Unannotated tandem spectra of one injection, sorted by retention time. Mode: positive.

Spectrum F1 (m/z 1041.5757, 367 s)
- 125.0617   87
- 203.9927   89
- 285.2564   81
- 297.0424   93
- 313.2761   89
- 327.0956   93
- 367.1615   87
- 368.1603   103
- 412.1776   81
- 454.1942   91
- 454.2281   87
- 460.1983   103
- 493.2603   107
- 515.3279   155
- 516.2040   91
- 543.7871   128
- 545.2666   85
- 548.7267   91
- 549.2908   1000
- 550.2947   372
- 552.2646   103
- 595.3098   93
- 608.2762   114
- 624.3027   97
- 800.4486   116
- 978.7584   89
- 1002.0815   91
- 1018.2104   105

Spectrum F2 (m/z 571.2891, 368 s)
- 160.0229   120
- 166.0847   180
- 167.0882   143
- 170.0362   403
- 171.0215   442
- 172.0338   132
- 173.0155   155
- 202.0618   1000
- 203.0670   143
- 204.0601   395
- 248.0941   138
- 283.0824   207
- 298.1159   145
- 302.0954   121
- 408.2288   207
- 414.2764   120
- 426.2382   214
- 428.2473   169
- 440.2569   474
- 443.2823   115
- 458.2654   762
- 459.2724   302
- 460.2616   516
- 515.3127   155
- 539.2810   126
- 553.3044   327
- 554.3043   204
- 555.3041   310

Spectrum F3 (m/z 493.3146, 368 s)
- 95.0852   39
- 109.1010   56
- 123.1149   28
- 149.0824   50
- 163.1522   30
- 164.1064   134
- 165.1110   48
- 190.0941   36
- 204.1093   40
- 239.2369   537
- 240.2394   69
- 258.2555   29
- 259.0615   28
- 277.3062   34
- 293.1315   31
- 313.2740   1000
- 314.2766   233
- 315.2904   48
- 320.2536   30
- 331.2845   364
- 332.2879   74
- 346.2376   77
- 347.2281   29
- 374.2323   146
- 375.2361   62
- 383.1523   39
- 438.2328   30
- 475.3330   35

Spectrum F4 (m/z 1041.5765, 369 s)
- 289.1146   76
- 346.9685   84
- 374.2549   84
- 503.2508   71
- 515.3179   180
- 540.3474   89
- 541.3395   78
- 543.2802   91
- 544.2809   96
- 546.2355   68
- 547.2550   68
- 549.2899   1000
- 550.0262   83
- 550.2943   404
- 550.3559   106
- 551.3033   167
- 554.2601   84
- 565.2756   73
- 569.2546   70
- 720.4136   70
- 752.3224   68
- 791.4428   83
- 796.8829   71
- 855.4772   71
- 861.5883   71
- 882.5745   71
- 1020.5994   73
- 1036.5907   68

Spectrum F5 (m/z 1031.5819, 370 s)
- 186.0913   55
- 223.1318   91
- 313.2755   52
- 346.2417   75
- 379.1731   60
- 396.2126   167
- 397.2167   115
- 398.2206   54
- 414.2245   728
- 415.2302   180
- 416.2276   92
- 456.6992   60
- 498.5065   52
- 527.3058   1000
- 527.3924   54
- 528.3120   358
- 529.3171   113
- 531.6816   59
- 537.3107   65
- 540.3386   96
- 541.3344   95
- 543.2773   78
- 544.2946   62
- 549.2938   86
- 561.2883   53
- 804.4442   53
- 940.3038   53
- 962.8149   53

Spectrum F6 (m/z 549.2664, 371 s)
- 122.0576   343
- 140.0404   329
- 176.0674   511
- 186.0847   343
- 201.1264   357
- 237.1428   364
- 269.1286   329
- 278.0887   399
- 323.1411   343
- 367.1576   1000
- 368.1665   434
- 379.1735   322
- 388.3388   336
- 391.0417   329
- 404.7566   329
- 422.2255   399
- 432.2870   329
- 463.2081   420
- 465.2280   343
- 492.6547   364
- 493.2542   587
- 509.2865   329
- 519.4219   329
- 521.2462   406
- 523.2714   462
- 524.0419   385
- 533.2538   686
- 547.3986   329

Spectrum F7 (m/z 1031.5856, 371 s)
- 102.0556   73
- 137.0584   106
- 164.1069   84
- 245.1872   91
- 311.3310   84
- 346.2350   73
- 396.2171   141
- 397.2176   78
- 397.2644   98
- 398.2090   76
- 414.2249   859
- 415.2284   283
- 419.8570   76
- 455.2081   76
- 527.3108   1000
- 528.3140   431
- 529.3074   93
- 543.7774   81
- 544.2733   84
- 549.2941   147
- 561.2900   83
- 573.2878   69
- 667.2270   81
- 720.0820   69
- 735.9490   79
- 910.1298   73
- 923.8458   74
- 929.6375   79

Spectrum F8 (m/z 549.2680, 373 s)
- 135.0528   526
- 176.0647   629
- 191.1382   536
- 201.1375   495
- 231.0675   526
- 232.0738   505
- 333.7299   474
- 361.1412   516
- 367.1634   1000
- 434.2904   474
- 435.2508   557
- 437.7455   546
- 447.3534   474
- 448.2240   474
- 453.2742   505
- 463.2086   536
- 464.2349   588
- 480.2772   516
- 492.2201   629
- 494.2695   474
- 515.7564   670
- 521.2573   505
- 522.2592   495
- 531.7696   598
- 533.2575   516
- 545.3040   526
- 546.4101   484
- 547.3200   557

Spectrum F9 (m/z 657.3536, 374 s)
- 111.1417   400
- 134.8193   376
- 149.0671   432
- 163.1089   392
- 176.1070   368
- 185.0410   360
- 195.1318   408
- 208.1723   360
- 211.0940   552
- 211.2241   480
- 228.1403   464
- 251.1564   440
- 285.2449   528
- 286.2443   536
- 332.2845   392
- 335.0071   408
- 343.0280   416
- 429.1696   928
- 429.3091   368
- 431.1732   360
- 440.1763   440
- 451.1370   416
- 469.2763   1000
- 470.2943   448
- 495.3262   368
- 501.9702   456
- 516.2220   400
- 550.2876   440

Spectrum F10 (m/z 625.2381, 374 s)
- 164.1049   1000
- 245.9732   506
- 309.1228   607
- 314.1043   494
- 318.1060   539
- 371.1561   494
- 372.2534   629
- 422.5119   528
- 467.3726   528
- 501.2882   494
- 511.1747   562
- 519.2453   551
- 520.1905   494
- 529.2193   607
- 547.2307   697
- 548.2440   584
- 549.2147   753
- 561.3054   584
- 564.2427   528
- 566.2565   551
- 567.2524   641
- 575.2224   866
- 579.2275   539
- 584.2565   494
- 607.2653   966
- 607.3143   584
- 619.7312   528
- 623.2372   731

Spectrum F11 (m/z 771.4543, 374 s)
- 158.9647   608
- 225.0547   754
- 233.0419   594
- 285.2496   565
- 290.1306   667
- 313.2578   638
- 341.2648   608
- 406.1151   696
- 433.2146   696
- 446.2681   739
- 479.3312   638
- 492.2706   580
- 516.1360   565
- 518.8387   580
- 527.3228   1000
- 551.3029   797
- 555.3616   580
- 583.2496   783
- 593.3398   638
- 598.5089   594
- 608.3938   565
- 609.4535   565
- 611.4656   783
- 627.2147   623
- 644.8206   580
- 721.0652   652
- 734.2820   638
- 767.3557   580

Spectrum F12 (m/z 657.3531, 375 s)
- 133.0988   241
- 159.0097   253
- 185.0438   247
- 200.0947   270
- 211.2039   914
- 222.1355   241
- 227.1255   241
- 229.2057   241
- 252.1225   259
- 264.1665   299
- 286.2467   287
- 325.1190   247
- 327.1892   253
- 337.2365   253
- 345.1841   356
- 368.1106   287
- 414.2447   247
- 429.1732   856
- 429.2823   282
- 430.1725   322
- 444.6972   276
- 469.2737   1000
- 470.2802   506
- 471.2917   253
- 551.3170   276
- 655.2476   380
- 655.3972   356
- 655.4615   270

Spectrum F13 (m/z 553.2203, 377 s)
- 50.0377   258
- 220.9390   281
- 339.0042   270
- 351.1815   253
- 365.1539   253
- 368.1692   298
- 407.2353   303
- 419.1972   303
- 424.2239   315
- 451.2117   275
- 452.1798   264
- 452.2181   489
- 453.2234   348
- 455.1323   264
- 461.2879   382
- 465.1990   657
- 466.1964   410
- 508.2458   360
- 509.2536   416
- 510.7119   275
- 525.2465   826
- 526.1768   275
- 526.2598   708
- 532.8261   264
- 549.3088   258
- 550.2925   1000
- 551.2826   494
- 551.3514   899

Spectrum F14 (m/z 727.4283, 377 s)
- 134.0649   388
- 157.1036   395
- 163.0023   328
- 172.0270   336
- 183.8817   328
- 207.1200   336
- 209.0204   336
- 224.1363   351
- 226.9517   328
- 227.1310   649
- 245.1408   918
- 288.9219   395
- 313.2741   425
- 433.0907   336
- 453.1560   336
- 471.1495   463
- 478.1777   328
- 483.3665   1000
- 534.3661   336
- 568.4101   328
- 569.4402   373
- 629.1656   388
- 660.0204   336
- 669.1879   440
- 693.4141   343
- 708.4617   336
- 724.3990   343
- 725.4108   336

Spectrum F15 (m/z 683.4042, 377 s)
- 121.1010   495
- 190.0833   570
- 227.1327   796
- 242.0781   409
- 258.1367   419
- 313.2727   398
- 319.2930   634
- 324.2228   441
- 358.2353   473
- 361.1491   441
- 376.0301   419
- 379.1771   505
- 454.7206   559
- 455.1493   419
- 503.3270   419
- 507.2368   699
- 536.5028   452
- 549.2850   1000
- 554.2184   473
- 605.8837   473
- 617.2720   699
- 637.1979   462
- 641.0720   430
- 641.2181   419
- 642.2112   441
- 642.4886   419
- 680.2450   570
- 680.3866   549

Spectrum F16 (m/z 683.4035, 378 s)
- 130.0810   383
- 170.0984   505
- 203.9902   374
- 220.0880   374
- 269.9624   495
- 288.9188   402
- 334.2287   411
- 356.8771   542
- 362.1447   383
- 430.1390   374
- 523.2005   635
- 530.8118   458
- 535.7982   467
- 549.2950   1000
- 551.2586   430
- 554.0642   467
- 558.2271   383
- 561.3206   383
- 562.8964   420
- 564.2145   374
- 592.2797   449
- 596.3842   439
- 603.2418   374
- 603.7992   486
- 618.8210   430
- 619.2816   374
- 644.4681   374
- 679.4714   449

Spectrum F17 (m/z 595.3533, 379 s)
- 92.0560   265
- 126.1392   260
- 136.0517   296
- 145.0348   224
- 159.0127   245
- 166.0870   311
- 191.0697   224
- 209.1069   265
- 238.2233   280
- 248.0896   255
- 263.1523   204
- 280.1640   194
- 313.2765   245
- 329.6710   311
- 373.0916   219
- 414.2372   199
- 422.3017   199
- 444.2490   275
- 446.2773   204
- 448.2367   214
- 448.7317   270
- 542.2111   209
- 543.8065   326
- 561.2551   219
- 568.7380   214
- 592.2313   240
- 592.2719   270
- 593.2911   1000

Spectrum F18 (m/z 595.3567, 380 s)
- 109.0659   170
- 123.0821   174
- 127.0794   170
- 134.0601   166
- 166.0858   182
- 171.0805   281
- 202.1944   186
- 215.0854   162
- 243.1213   198
- 254.1170   206
- 259.1221   332
- 277.1834   198
- 282.1288   174
- 286.2435   186
- 287.1449   194
- 303.1424   178
- 304.8999   206
- 326.2177   214
- 373.2253   166
- 374.2295   178
- 480.2493   221
- 511.7865   174
- 525.3090   218
- 529.0879   170
- 529.7610   166
- 557.3306   285
- 559.3171   225
- 593.2945   1000

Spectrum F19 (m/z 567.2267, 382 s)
- 121.1006   84
- 164.1013   79
- 166.0851   158
- 167.0951   89
- 193.0022   84
- 203.0865   77
- 223.1327   81
- 226.9521   86
- 288.2449   84
- 338.1537   77
- 392.8810   77
- 432.0299   93
- 459.2287   81
- 465.2744   95
- 466.1935   83
- 482.2714   79
- 487.7366   89
- 492.2297   77
- 509.2522   83
- 521.2079   212
- 522.2250   193
- 523.2338   148
- 527.3126   84
- 528.3184   77
- 550.2175   392
- 552.2243   81
- 564.2839   196
- 565.2452   1000

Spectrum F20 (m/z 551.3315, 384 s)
- 135.0180   500
- 145.0224   390
- 164.1085   653
- 192.0801   382
- 198.1119   390
- 201.1160   466
- 243.1254   382
- 249.2297   415
- 284.0675   415
- 287.1482   390
- 346.8421   390
- 367.1587   1000
- 388.3386   475
- 406.2030   424
- 417.6902   441
- 419.7426   407
- 449.2342   399
- 465.2405   390
- 466.2413   585
- 480.2244   390
- 495.2153   424
- 507.2403   576
- 511.2282   415
- 522.7805   407
- 525.2527   424
- 526.1439   407
- 538.6335   399
- 549.2917   941

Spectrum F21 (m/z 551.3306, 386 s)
- 112.0499   224
- 114.0516   190
- 142.0635   219
- 156.0759   181
- 164.1040   203
- 176.0587   186
- 177.0695   173
- 188.0826   253
- 202.1180   283
- 213.0385   190
- 215.0926   207
- 261.0895   177
- 282.1656   219
- 282.9115   224
- 291.1278   211
- 309.8088   283
- 358.2234   198
- 367.1590   321
- 387.2962   228
- 396.2191   228
- 464.2196   245
- 465.2515   342
- 466.2431   257
- 469.2887   207
- 496.2239   219
- 504.2151   207
- 549.2959   1000
- 549.7963   194

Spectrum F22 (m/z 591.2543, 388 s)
- 114.0666   857
- 131.0860   585
- 141.0313   675
- 164.1068   546
- 166.0804   948
- 189.0994   624
- 191.1355   571
- 206.0758   649
- 208.1042   780
- 219.1145   598
- 220.0995   961
- 221.1341   1000
- 230.0833   598
- 248.1504   727
- 260.1305   571
- 305.0706   585
- 326.1497   753
- 330.2091   663
- 370.2366   649
- 412.2947   688
- 447.2357   870
- 481.2067   598
- 525.2775   546
- 542.3169   610
- 555.2991   948
- 562.2867   961
- 574.3976   649
- 583.8334   610

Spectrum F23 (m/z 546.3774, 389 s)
- 82.0551   79
- 136.0468   74
- 145.0225   102
- 166.0874   200
- 171.0237   82
- 172.0329   163
- 173.0176   225
- 174.0184   105
- 174.0530   77
- 202.0652   73
- 203.0659   112
- 204.0600   1000
- 204.1034   80
- 205.0599   142
- 250.2236   73
- 251.0932   74
- 301.0964   79
- 410.2299   101
- 412.2419   123
- 442.2537   695
- 443.2551   323
- 444.2629   92
- 512.2827   99
- 520.2078   111
- 523.2267   80
- 529.3819   73
- 543.3019   236
- 544.3039   175

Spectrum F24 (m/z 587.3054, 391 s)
- 62.0796   119
- 93.0725   93
- 112.0751   91
- 123.0438   95
- 154.0864   1000
- 173.0959   98
- 182.0992   96
- 236.0911   146
- 267.2660   89
- 279.1384   93
- 285.2461   134
- 289.1075   155
- 307.2291   96
- 341.3067   361
- 342.1033   96
- 342.3051   127
- 359.3164   134
- 383.1481   117
- 414.2550   117
- 415.2655   195
- 416.2761   96
- 481.2674   91
- 493.2953   98
- 520.1448   91
- 527.3079   771
- 528.3112   312
- 572.3251   106
- 584.4005   98

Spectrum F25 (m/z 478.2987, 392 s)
- 155.0868   341
- 164.0939   447
- 193.8882   295
- 205.1168   303
- 285.0982   318
- 285.1419   326
- 298.8731   288
- 300.1474   386
- 307.2117   311
- 311.9422   303
- 316.2346   295
- 329.2043   326
- 330.1510   326
- 330.2088   311
- 363.6755   303
- 375.2349   311
- 391.3407   333
- 399.3138   288
- 402.7491   356
- 410.2159   432
- 434.2545   1000
- 435.2380   303
- 441.0992   311
- 442.7643   295
- 448.2628   318
- 449.2877   311
- 453.5154   386
- 469.2543   333

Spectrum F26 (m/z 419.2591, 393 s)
- 114.8992   723
- 135.1130   815
- 174.1713   1000
- 185.1332   723
- 186.0224   852
- 207.1457   908
- 232.9904   852
- 235.1094   852
- 270.9308   945
- 292.0423   796
- 307.0341   778
- 329.6923   760
- 333.1934   741
- 339.3156   723
- 341.1620   723
- 342.6779   945
- 344.0869   741
- 344.1939   796
- 346.9983   778
- 350.1416   741
- 354.3547   723
- 359.1699   908
- 364.6899   741
- 376.2924   778
- 389.1161   982
- 403.2209   908
- 416.8330   704
- 417.2516   704

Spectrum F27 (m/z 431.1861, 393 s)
- 129.0705   489
- 133.0827   479
- 161.0643   479
- 201.0812   417
- 207.1228   417
- 226.9508   1000
- 229.0728   437
- 234.0639   406
- 241.0357   437
- 251.1376   448
- 284.1283   437
- 293.0532   469
- 302.9262   417
- 342.7334   427
- 359.1877   437
- 373.1911   667
- 374.3030   469
- 383.0668   427
- 395.2326   458
- 411.3273   511
- 412.3554   489
- 413.1964   469
- 413.8237   625
- 417.2191   563
- 422.7331   448
- 423.1996   448
- 428.3656   437
- 428.7940   594

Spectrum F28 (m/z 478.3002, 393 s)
- 133.0988   838
- 135.1154   430
- 145.0921   538
- 187.0852   408
- 205.1199   408
- 219.1823   494
- 223.1541   527
- 225.0548   677
- 241.2211   623
- 260.1678   462
- 307.1736   484
- 310.1455   505
- 314.1750   430
- 317.2478   441
- 329.2046   763
- 330.2128   494
- 345.1176   473
- 377.2040   505
- 395.0110   570
- 397.0734   419
- 405.2396   516
- 413.3825   451
- 434.2515   1000
- 435.2584   849
- 435.8158   473
- 438.2288   451
- 458.3048   441
- 466.2377   430

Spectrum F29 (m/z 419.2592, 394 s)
- 164.1083   893
- 169.1181   408
- 171.0595   417
- 239.1418   417
- 267.0819   388
- 287.8836   437
- 300.9234   514
- 303.8892   408
- 308.1399   388
- 338.6590   446
- 340.1732   583
- 346.2354   1000
- 348.6603   505
- 361.1897   495
- 371.0788   486
- 372.7022   437
- 374.2426   786
- 376.2414   437
- 378.1855   408
- 379.1188   475
- 385.2112   398
- 385.7191   398
- 386.7986   505
- 388.1109   486
- 390.0619   408
- 405.1766   417
- 416.2750   573
- 417.2648   583

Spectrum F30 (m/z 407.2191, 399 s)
- 133.0366   356
- 162.0557   276
- 184.0568   270
- 186.0086   264
- 224.1151   293
- 241.1188   264
- 250.0032   299
- 251.0927   328
- 268.1728   276
- 270.1121   259
- 273.1000   437
- 276.2630   316
- 285.2431   264
- 293.0762   282
- 293.1383   581
- 294.1508   305
- 294.2089   299
- 310.0225   293
- 325.1222   264
- 326.2020   264
- 331.1598   466
- 333.1372   310
- 349.1691   305
- 361.3338   305
- 367.1757   1000
- 381.1834   299
- 385.1971   264
- 395.8059   287

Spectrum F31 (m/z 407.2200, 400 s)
- 114.9182   201
- 138.9872   242
- 155.0273   242
- 212.1041   265
- 224.0703   201
- 229.2084   247
- 237.0827   393
- 241.0786   233
- 251.0891   548
- 253.0806   256
- 258.2834   192
- 269.0860   215
- 272.0485   379
- 275.2055   196
- 285.2633   219
- 287.1313   306
- 288.1439   219
- 293.1321   644
- 303.2584   215
- 310.1521   228
- 321.1656   215
- 331.1631   219
- 331.2329   219
- 349.1693   356
- 367.1800   1000
- 368.1868   311
- 375.1847   237
- 385.1883   274

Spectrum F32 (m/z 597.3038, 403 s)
- 57.0668   79
- 144.0601   84
- 171.0184   89
- 202.0620   431
- 220.1033   125
- 222.0817   80
- 229.1553   99
- 285.2408   246
- 315.3465   74
- 342.1450   91
- 367.2448   93
- 373.1813   177
- 434.2478   127
- 435.2458   200
- 439.3387   115
- 452.2549   478
- 453.2668   207
- 454.2579   156
- 484.2821   1000
- 485.2867   210
- 486.2773   333
- 548.2875   73
- 565.2983   152
- 577.4400   117
- 594.2816   474
- 595.2142   75
- 595.2980   83
- 595.3782   188

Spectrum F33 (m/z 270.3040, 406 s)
- 127.1422   608
- 128.9482   581
- 138.9943   608
- 147.0884   716
- 154.9902   608
- 155.0224   689
- 156.0325   702
- 168.8259   743
- 180.0212   500
- 207.1712   500
- 219.2262   513
- 223.2162   702
- 224.9172   500
- 225.2247   1000
- 229.1060   500
- 230.2521   527
- 250.9197   594
- 251.1436   756
- 255.1045   594

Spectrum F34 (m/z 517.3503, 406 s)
- 107.0510   205
- 150.9854   268
- 181.0506   232
- 192.9583   232
- 207.1712   221
- 216.1022   237
- 243.0975   216
- 243.9329   216
- 248.0906   232
- 283.0822   263
- 334.6937   247
- 335.0433   216
- 347.2314   242
- 406.7568   284
- 419.1476   221
- 428.2250   226
- 445.1754   242
- 459.7070   232
- 461.3256   284
- 472.1946   268
- 477.6766   258
- 479.2001   274
- 484.3107   232
- 494.6974   247
- 506.8013   226
- 514.2887   211
- 515.3167   1000
- 515.4216   232

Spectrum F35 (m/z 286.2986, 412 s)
- 52.0654   419
- 145.9636   357
- 152.0707   367
- 185.0167   510
- 206.0186   490
- 220.9270   388
- 221.0187   520
- 240.8904   541
- 266.1444   1000
- 268.2998   419
- 269.2953   367
- 284.2978   398

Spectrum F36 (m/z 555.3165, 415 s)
- 135.1107   301
- 166.0885   308
- 186.0915   384
- 224.9323   308
- 239.2346   308
- 281.1438   308
- 288.9203   370
- 347.1835   308
- 359.7281   315
- 424.2334   391
- 429.1401   301
- 442.2576   754
- 477.2787   411
- 484.7799   404
- 488.3795   356
- 492.8449   308
- 495.2999   329
- 499.6677   363
- 500.1749   425
- 506.7121   336
- 510.1808   308
- 519.3326   384
- 538.8096   343
- 551.2656   397
- 552.2493   507
- 552.3541   617
- 553.2839   1000
- 553.3170   500

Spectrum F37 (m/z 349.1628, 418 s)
- 121.0636   308
- 142.9830   408
- 152.0191   400
- 153.0268   369
- 164.1016   331
- 170.0124   323
- 189.2006   292
- 198.9476   331
- 218.1756   400
- 220.1496   362
- 223.0766   408
- 225.1024   315
- 228.9284   385
- 233.1877   392
- 235.1947   315
- 249.9215   331
- 261.1475   746
- 262.1583   369
- 270.3153   1000
- 271.3178   677
- 288.1576   308
- 300.9168   292
- 309.1472   454
- 312.0231   415
- 341.2389   415
- 347.1166   315
- 347.1885   377
- 347.2278   331

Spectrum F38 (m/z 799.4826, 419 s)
- 158.9636   240
- 189.1238   240
- 228.0739   220
- 272.1699   305
- 285.2462   230
- 301.1652   225
- 311.2605   245
- 313.2707   550
- 345.2131   265
- 379.2120   245
- 380.2590   260
- 469.2763   460
- 479.3794   270
- 494.3165   240
- 559.3921   230
- 567.2281   290
- 621.4750   795
- 623.4219   330
- 624.4686   345
- 625.8242   270
- 696.8546   230
- 705.4440   245
- 735.5598   225
- 785.8975   240
- 787.5330   230
- 795.4774   720
- 797.4990   1000
- 797.6183   295

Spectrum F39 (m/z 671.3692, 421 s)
- 98.0585   473
- 110.1076   473
- 145.0536   505
- 158.9622   580
- 244.0791   548
- 267.1538   538
- 300.0414   505
- 303.1546   484
- 313.2722   1000
- 331.2186   462
- 352.2746   484
- 365.2319   634
- 366.1428   505
- 371.1674   613
- 383.2771   570
- 415.1533   484
- 416.1544   516
- 497.3087   667
- 509.4257   591
- 534.2688   527
- 544.3809   505
- 546.2863   462
- 548.8522   452
- 557.6383   538
- 563.8400   484
- 650.4420   538
- 651.4270   570
- 668.8254   452

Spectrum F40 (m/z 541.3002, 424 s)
- 135.0458   194
- 145.0441   198
- 176.0858   210
- 202.0637   445
- 226.9574   194
- 248.1628   202
- 269.1351   255
- 300.1233   206
- 305.9120   190
- 323.6528   206
- 328.1488   219
- 329.2007   190
- 394.8050   202
- 405.2349   320
- 406.2473   202
- 440.1886   210
- 440.2563   1000
- 442.2561   259
- 453.2909   190
- 455.3482   243
- 462.2281   223
- 463.0414   202
- 476.9245   255
- 481.2063   210
- 511.7956   194
- 538.3613   206
- 539.2839   271
- 539.3944   227

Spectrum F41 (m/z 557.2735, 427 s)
- 123.1152   705
- 144.0798   738
- 166.0911   754
- 183.0647   738
- 226.9465   688
- 227.0954   688
- 237.1828   721
- 242.9239   852
- 271.1272   852
- 285.2462   803
- 290.1678   787
- 301.2312   885
- 349.1776   738
- 350.8919   705
- 357.0419   803
- 424.8955   1000
- 442.2538   688
- 455.2889   869
- 461.8347   688
- 463.6627   869
- 490.0830   901
- 513.8644   672
- 515.3496   738
- 523.2906   738
- 539.1976   738
- 541.5523   803
- 554.8833   688
- 555.7321   705

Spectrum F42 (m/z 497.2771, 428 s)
- 127.1151   55
- 131.0879   49
- 134.0622   57
- 164.1064   249
- 186.0912   53
- 223.1258   76
- 226.9501   71
- 284.1309   50
- 285.2409   71
- 307.8184   58
- 328.2007   71
- 332.0879   49
- 332.1133   59
- 338.7101   48
- 346.2373   589
- 347.2431   220
- 350.6622   75
- 374.2404   51
- 387.2650   259
- 397.8034   65
- 409.2541   76
- 414.2231   1000
- 415.2291   198
- 416.2390   59
- 425.6584   49
- 430.7237   50
- 494.7276   81
- 495.5661   68

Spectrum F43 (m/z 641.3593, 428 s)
- 127.0433   367
- 135.0410   307
- 211.2050   273
- 284.2919   373
- 285.2423   467
- 300.1331   333
- 307.1275   273
- 337.1553   253
- 365.1375   367
- 376.2334   267
- 395.2117   293
- 402.1416   260
- 413.1749   493
- 414.1735   313
- 414.2275   273
- 469.2756   1000
- 470.2796   313
- 480.3677   267
- 484.7700   307
- 497.2983   340
- 571.3348   273
- 572.3437   273
- 634.6315   333
- 636.7640   280
- 638.4022   260
- 639.4001   467
- 639.4402   287
- 639.8058   340

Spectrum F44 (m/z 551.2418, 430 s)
- 197.1103   279
- 343.2046   262
- 346.1455   267
- 370.3778   279
- 374.2500   244
- 409.2167   285
- 422.2087   314
- 437.2191   273
- 450.2056   273
- 463.2094   395
- 466.2541   273
- 472.8520   256
- 479.2803   291
- 487.2464   244
- 489.1916   262
- 495.5828   355
- 503.7680   384
- 504.2103   250
- 504.2550   302
- 505.2575   267
- 505.3102   279
- 515.7828   326
- 523.2740   686
- 524.2601   395
- 530.4160   250
- 533.2553   1000
- 534.2630   419
- 535.2670   250

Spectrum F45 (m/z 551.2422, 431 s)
- 128.9889   194
- 229.0579   190
- 238.1398   202
- 250.1008   202
- 277.1768   194
- 290.1914   190
- 312.1566   187
- 368.2134   187
- 421.2448   216
- 427.3154   198
- 435.2174   190
- 436.3514   183
- 446.3561   202
- 449.2231   354
- 450.0891   202
- 451.2509   231
- 461.2299   694
- 463.2146   246
- 474.2421   187
- 481.2543   235
- 482.2527   194
- 505.2603   343
- 522.2233   325
- 523.2640   798
- 524.2856   287
- 525.2755   209
- 533.2535   1000
- 545.0543   187

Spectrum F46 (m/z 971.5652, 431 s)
- 94.9151   34
- 164.1069   186
- 165.1101   40
- 166.1474   34
- 186.0903   66
- 223.1313   70
- 346.2376   340
- 347.2379   74
- 378.9952   30
- 387.2664   56
- 388.2799   32
- 390.0544   31
- 409.2480   82
- 410.2511   74
- 414.2263   362
- 414.3861   28
- 415.2288   77
- 428.2456   30
- 463.1997   28
- 494.5912   32
- 497.2992   1000
- 497.3789   31
- 497.8673   33
- 498.3008   365
- 499.3029   37
- 508.3885   29
- 616.7470   28
- 856.3032   29

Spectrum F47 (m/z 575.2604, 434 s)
- 98.9730   298
- 114.0622   261
- 135.0423   261
- 138.0910   473
- 139.0958   250
- 163.0784   245
- 164.1093   442
- 166.0837   1000
- 167.0928   229
- 180.0639   255
- 188.0626   245
- 197.0770   229
- 248.0936   638
- 252.2361   255
- 262.1460   255
- 263.1033   277
- 269.0862   239
- 274.2128   319
- 314.2699   239
- 372.2494   388
- 404.2831   404
- 413.3862   255
- 429.2388   239
- 483.7373   319
- 494.2682   255
- 523.2631   245
- 539.3147   250
- 557.8827   293

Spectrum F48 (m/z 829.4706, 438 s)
- 123.1173   243
- 156.1094   277
- 233.1539   267
- 263.1643   238
- 303.8441   267
- 349.2386   267
- 362.9255   342
- 419.1391   248
- 448.2539   252
- 495.1839   238
- 535.2823   1000
- 536.3099   252
- 557.8585   243
- 587.4781   396
- 626.8150   252
- 630.4769   267
- 645.3857   233
- 668.2855   238
- 681.4324   238
- 741.2809   272
- 752.8531   262
- 793.9402   282
- 799.4564   292
- 825.5252   337
- 826.5130   391
- 826.5506   515
- 826.9513   312
- 827.4896   252

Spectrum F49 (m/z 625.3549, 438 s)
- 164.1014   106
- 186.0844   167
- 207.1424   100
- 223.1300   102
- 254.1389   95
- 287.1311   141
- 313.2825   93
- 322.1826   95
- 411.1996   135
- 415.2268   150
- 416.2635   93
- 430.2036   102
- 445.2421   95
- 462.2788   100
- 465.3519   93
- 518.2529   111
- 535.2207   121
- 549.2432   98
- 550.2278   106
- 561.2492   544
- 561.7619   93
- 562.2545   184
- 563.2592   93
- 564.2678   204
- 612.8876   95
- 622.3225   100
- 623.2799   1000
- 623.3492   143

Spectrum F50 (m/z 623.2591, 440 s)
- 313.2899   49
- 373.2344   52
- 462.2388   51
- 473.1987   105
- 474.2474   62
- 475.2367   48
- 487.2504   89
- 488.2068   53
- 490.2313   73
- 505.2570   59
- 517.2642   75
- 533.2548   94
- 534.2606   69
- 535.2528   50
- 535.2836   50
- 546.2629   87
- 560.2412   62
- 560.3484   49
- 561.2484   1000
- 562.2512   512
- 563.2629   295
- 564.2646   190
- 565.2601   57
- 573.2482   152
- 605.2730   90
- 619.4392   86
- 620.4457   168
- 621.3280   57

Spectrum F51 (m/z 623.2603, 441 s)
- 399.7516   45
- 473.2387   54
- 477.2247   48
- 478.2181   45
- 486.2006   42
- 487.2482   70
- 488.2237   68
- 496.6739   41
- 515.2419   45
- 516.2603   58
- 517.2601   176
- 533.2511   70
- 534.2578   54
- 536.2421   57
- 543.2434   45
- 544.2346   59
- 546.2634   81
- 561.2498   1000
- 562.2510   566
- 563.2636   297
- 564.2701   112
- 573.2505   169
- 574.2621   52
- 575.2602   45
- 605.2770   81
- 619.4323   67
- 620.4442   96
- 621.3201   50

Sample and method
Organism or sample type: Cyanobacteria
Acquired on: maXis
Preparation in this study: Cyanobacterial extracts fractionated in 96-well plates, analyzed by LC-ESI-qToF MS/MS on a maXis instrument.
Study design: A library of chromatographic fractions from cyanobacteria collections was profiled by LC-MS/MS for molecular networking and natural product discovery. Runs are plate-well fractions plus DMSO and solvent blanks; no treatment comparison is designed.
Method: LC-ESI-qToF MS/MS, maXis
Study: Cyanobacteria
MassIVE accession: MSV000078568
